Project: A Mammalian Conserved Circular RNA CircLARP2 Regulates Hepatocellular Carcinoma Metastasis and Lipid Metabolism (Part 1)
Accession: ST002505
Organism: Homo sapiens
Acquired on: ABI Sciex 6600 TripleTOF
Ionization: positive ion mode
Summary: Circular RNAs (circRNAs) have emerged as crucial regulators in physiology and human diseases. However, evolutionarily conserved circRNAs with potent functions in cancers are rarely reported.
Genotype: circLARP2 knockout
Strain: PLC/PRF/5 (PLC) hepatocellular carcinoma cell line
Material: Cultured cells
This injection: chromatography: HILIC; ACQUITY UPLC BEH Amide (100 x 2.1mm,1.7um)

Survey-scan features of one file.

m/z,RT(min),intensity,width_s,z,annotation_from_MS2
548.5390,11.91,1.1e8,7,1,Cer 36:1;O2; C36H71NO3 [M+H-H2O]+
846.6352,11.91,9.4e7,8,1,C50H88NO7P [M+H]+
778.5727,11.91,3.6e7,7,1,C45H80NO7P [M+H]+
840.6456,11.93,2.9e8,12,1,
776.6146,11.93,8.2e7,11,1,C43H87NO8P+
822.6350,11.93,3.1e7,10,1,C48H89NO7P+
796.6197,11.98,1.1e8,8,1,
802.6303,11.99,2.3e8,23,-,PC 37:1; C45H88NO8P [M+H]+
760.5830,11.99,6.6e7,28,1,C42H82NO8P [M+H]+
754.5729,11.99,3.8e7,13,1,C43H81NO7P+
772.5831,12.00,1.1e8,8,1,C43H83NO8P+
786.6361,12.00,9.9e7,9,1,
746.5677,12.02,8.5e8,8,1,
605.5490,12.02,3.5e8,8,1,C39H73O4+
1492.1294,12.02,7.1e7,6,1,
803.6338,12.03,1.2e8,23,1,
787.6679,12.03,5.3e7,7,1,
631.5648,12.03,3.5e7,10,1,C41H75O4+
761.6525,12.07,6.0e7,6,1,
716.5567,12.07,4.5e7,10,1,PC O-32:2; C40H78NO7P [M+H]+
848.6509,12.08,1.8e8,8,1,
1468.9229,12.08,4.1e7,7,1,
866.6616,12.08,3.6e7,11,1,
824.6506,12.09,3.4e7,22,-,C48H91NO7P+
799.6689,12.14,4.6e8,7,1,C46H92N2O6P+
746.6042,12.14,2.3e8,8,1,
821.6510,12.16,3.0e7,7,1,
798.6354,12.18,1.7e8,9,-,C46H88NO7P [M+H]+
772.6195,12.20,1.0e9,10,1,C44H87NO7P+
828.6461,12.20,1.2e8,10,1,C47H91NO8P+
794.6019,12.23,5.8e7,10,1,
1175.8125,12.26,3.3e7,6,1,
1197.7946,12.28,3.7e7,7,1,
822.6343,12.28,3.1e7,8,-,
748.6199,12.29,7.0e8,8,1,C42H86NO7P [M+H]+
770.6022,12.29,4.9e7,8,1,C42H86NNaO7P+
754.5732,12.32,4.3e7,8,1,C43H81NO7P+
565.5659,12.32,3.3e7,7,1,
1134.7863,12.37,6.3e7,7,1,
1156.7682,12.37,2.9e7,7,1,
596.5968,12.38,4.2e7,7,1,C38H78NO3+
774.6354,12.41,1.1e9,10,1,C44H89NO7P+
799.6376,12.41,5.2e7,10,-,
806.6047,12.41,2.8e7,7,1,C47H85NO7P+
824.6514,12.42,6.5e7,10,1,C48H90NO7P [M+H]+
796.6178,12.42,6.4e7,12,1,
772.5835,12.42,6.4e7,7,1,C43H83NO8P+
850.6672,12.46,8.9e7,10,1,
704.5575,12.53,3.4e7,7,1,PE O-34:1; C39H78NO7P [M+H]+
800.6511,12.56,5.0e8,8,1,
730.5732,12.59,3.5e8,9,1,C41H81NO7P+
826.6665,12.59,4.9e7,8,1,
589.5547,12.59,3.9e7,7,1,C39H73O3+
994.7156,12.59,3.5e7,4,1,
758.2207,12.60,3.4e7,6,1,
762.6356,12.62,5.6e7,8,1,PC O-35:0; C43H88NO7P [M+H]+
972.7330,12.63,1.2e8,7,1,C54H101NO13 [M+H]+
630.6172,12.63,7.2e7,7,1,C42H80NO2+
954.7222,12.63,6.0e7,7,1,
790.6301,12.66,4.0e7,10,1,C44H89NO8P+
813.6821,12.68,4.8e9,9,1,C47H93N2O6P [M+H]+
1626.3600,12.69,1.1e8,6,1,
946.7173,12.71,4.0e7,8,1,C52H99NO13 [M+H]+
1600.3455,12.75,3.2e7,7,1,
756.5887,12.76,8.1e7,8,1,C43H83NO7P+
787.6667,12.78,2.0e9,8,1,
816.6459,12.78,4.7e8,9,1,PC 38:1; C46H90NO8P [M+H]+
842.6613,12.78,4.1e8,13,1,C48H92NO8P [M+H]+
577.5180,12.78,3.1e7,7,1,C37H69O4+
809.6491,12.80,9.9e7,8,1,
617.5103,12.81,4.4e7,6,1,
839.6988,12.81,2.8e7,11,1,
339.2888,12.84,7.3e7,7,1,C21H39O3+
603.5335,12.84,4.7e7,6,1,C39H72O5 [M+H-H2O]+
643.5260,12.86,5.5e7,7,1,
638.5706,12.86,3.3e7,7,1,DG 36:2; C39H72O5 [M+NH4]+
868.6773,12.87,1.2e8,10,1,C50H95NO8P+
835.6647,12.91,1.6e8,9,1,C47H93N2NaO6P+
642.5784,13.02,3.0e7,6,1,
602.5860,13.03,8.0e7,6,1,C40H76NO2+
576.5704,13.06,6.0e7,7,1,
832.6619,13.07,1.7e8,7,1,
264.2681,13.07,2.8e7,9,1,
792.6693,13.08,2.3e8,7,1,
810.6802,13.08,1.7e8,7,1,HexCer 42:2;O2; C48H91NO8 [M+H]+
630.6170,13.08,1.0e8,7,1,C42H80NO2+
815.6981,13.10,4.5e8,7,1,C47H96N2O6P+
837.6803,13.10,3.7e7,10,1,
1339.8814,13.12,3.4e7,8,1,
784.6647,13.13,8.0e7,7,1,HexCer 40:1;O2; C46H89NO8 [M+H]+
646.6122,13.13,5.4e7,6,1,C42H79NO3 [M+H]+
628.6016,13.14,1.6e8,7,1,
766.6541,13.14,1.1e8,7,1,C46H89NO8 [M+H-H2O]+
604.6017,13.14,5.2e7,7,1,
789.6830,13.16,1.3e8,9,1,C45H93N2O6P [M+H]+
806.6466,13.16,9.4e7,8,1,
668.5941,13.16,4.8e7,7,1,
876.6826,13.16,3.9e7,10,1,
602.5862,13.20,6.4e7,6,1,C40H76NO2+
827.7010,13.24,1.2e8,8,1,
826.6672,13.26,4.9e7,15,-,
856.6775,13.26,2.9e7,11,1,C49H94NO8P [M+H]+
801.6835,13.31,6.9e8,8,1,
823.6653,13.31,1.5e8,8,1,
800.6512,13.31,1.1e8,12,-,
1199.8098,13.35,7.4e7,8,1,
1177.8279,13.35,4.1e7,7,1,
776.6511,13.39,4.0e7,10,1,C44H90NO7P [M+H]+
1136.8012,13.45,9.8e7,6,1,
1158.7832,13.45,7.8e7,7,1,
632.6328,13.45,4.2e7,7,1,C42H82NO2+
1118.7909,13.45,3.3e7,6,1,
802.6652,13.47,9.2e7,10,1,
852.6831,13.51,3.2e7,14,1,
616.6016,13.55,1.1e8,7,1,C41H78NO2+
656.5941,13.55,5.6e7,7,1,
634.6122,13.55,2.8e7,7,1,Cer 41:2;O2; C41H79NO3 [M+H]+
590.5861,13.62,4.3e7,6,1,C39H76NO2+
758.6042,13.62,3.8e7,10,1,
822.6713,13.62,3.4e7,10,-,
828.6807,13.62,2.9e7,22,1,PC O-40:2; C48H94NO7P [M+H]+
820.6620,13.65,6.7e7,6,1,
780.6697,13.66,5.3e7,7,1,C47H91NO8 [M+H-H2O]+
798.6800,13.66,3.6e7,7,1,HexCer 41:1;O2; C47H91NO8 [M+H]+
996.7305,13.70,7.9e7,6,1,
577.5157,13.70,2.9e7,6,1,
603.5313,13.71,2.8e7,6,1,
974.7480,13.73,2.7e8,6,1,Hex2Cer 42:1;O2; C54H103NO13 [M+H]+
632.6327,13.73,1.6e8,6,1,C42H82NO2+
956.7376,13.73,1.5e8,6,1,
616.6017,13.73,3.2e7,6,1,
870.6925,13.74,2.9e8,8,1,C50H96NO8P [M+H]+
841.7141,13.74,2.2e8,7,1,C49H98N2O6P+
619.5262,13.74,6.2e7,5,1,
579.5340,13.74,3.4e7,4,1,C37H71O4+
896.7087,13.76,3.9e7,9,1,
844.6775,13.77,1.2e8,15,1,PC 40:1; C48H94NO8P [M+H]+
647.4572,13.80,1.0e9,8,1,
815.6977,13.83,4.9e9,8,1,C47H96N2O6P+
1630.3907,13.83,8.3e7,7,1,
837.6800,13.91,2.8e8,13,1,
670.6094,14.04,1.8e8,8,1,
630.6169,14.05,1.1e9,7,1,C42H80NO2+
648.6275,14.05,3.1e8,8,1,Cer 42:2;O2; C42H81NO3 [M+H]+
612.6066,14.05,8.3e7,7,1,
1318.2310,14.05,4.3e7,7,1,
604.6014,14.12,4.1e8,7,1,C40H78NO2+
622.6120,14.12,1.1e8,7,1,Cer 40:1;O2; C40H79NO3 [M+H]+
264.2680,14.12,9.1e7,11,-,
644.5940,14.12,4.5e7,8,1,
586.5911,14.12,3.1e7,7,1,
794.6848,14.17,4.8e8,7,1,C48H93NO8 [M+H-H2O]+
812.6954,14.17,3.2e8,7,1,HexCer 42:1;O2; C48H93NO8 [M+H]+
632.6319,14.17,2.2e8,8,1,
829.7156,14.17,7.3e7,8,1,
614.6220,14.17,3.5e7,7,1,
834.6773,14.18,2.2e8,9,1,
817.7138,14.20,1.6e8,8,1,SM 42:0;O2; C47H97N2O6P [M+H]+
631.6205,14.25,1.3e8,7,-,
648.6277,14.25,8.2e7,7,-,C42H81NO3 [M+H]+
670.6095,14.27,8.2e7,7,1,
650.6436,14.43,5.3e7,7,1,C42H84NO3+
624.6281,14.49,3.4e7,6,1,Cer 40:0;O2; C40H81NO3 [M+H]+
830.6969,14.49,3.1e7,12,1,C48H97NO7P+
644.6331,14.56,2.9e7,6,1,C43H82NO2+
618.6172,14.64,2.0e8,7,1,
658.6097,14.64,7.6e7,8,1,
636.6277,14.64,5.4e7,8,1,Cer 41:1;O2; C41H81NO3 [M+H]+
898.7241,14.71,5.4e7,11,1,C52H100NO8P [M+H]+
872.7083,14.77,1.1e8,11,1,C50H98NO8P [M+H]+
647.5572,14.77,9.1e7,7,1,
605.5470,14.77,3.0e7,8,1,
843.7299,14.82,5.3e7,10,1,C49H99N2O6P [M+H]+
658.6483,15.04,5.1e7,7,1,C44H84NO2+
264.2680,15.10,1.2e8,7,1,
632.6324,15.11,1.3e9,7,1,C42H82NO2+
650.6429,15.11,3.9e8,7,1,Cer 42:1;O2; C42H83NO3 [M+H]+
614.6221,15.11,9.2e7,7,1,
1322.2619,15.11,6.0e7,8,1,
672.6249,15.15,1.6e8,10,1,
652.6591,15.43,5.3e7,6,1,Cer 42:0;O2; C42H85NO3 [M+H]+
646.6486,15.55,4.8e7,6,1,C43H84NO2+
900.7397,15.64,3.3e7,11,1,C52H102NO8P [M+H]+
882.7313,15.85,1.1e8,6,1,
636.6641,15.85,5.4e7,6,1,
660.6637,15.93,1.1e8,7,1,C44H86NO2+
678.6743,15.93,3.6e7,7,1,Cer 44:1;O2; C44H87NO3 [M+H]+
1373.9462,15.95,6.2e7,9,1,
1390.9731,15.95,4.2e7,8,1,
547.4709,16.00,6.7e7,10,1,C35H63O4+
575.5022,16.01,1.0e8,13,1,
1421.9415,16.01,3.0e7,8,1,
1399.9618,16.03,8.6e7,8,1,
573.4865,16.03,6.5e7,11,1,
1416.9876,16.03,5.4e7,9,1,
601.5178,16.03,4.4e7,13,1,C39H70O5 [M+H-H2O]+
1443.0038,16.09,3.3e7,9,1,
1425.9772,16.11,4.7e7,9,1,
969.8335,16.23,8.4e7,9,1,
1401.9774,16.35,1.7e8,8,1,
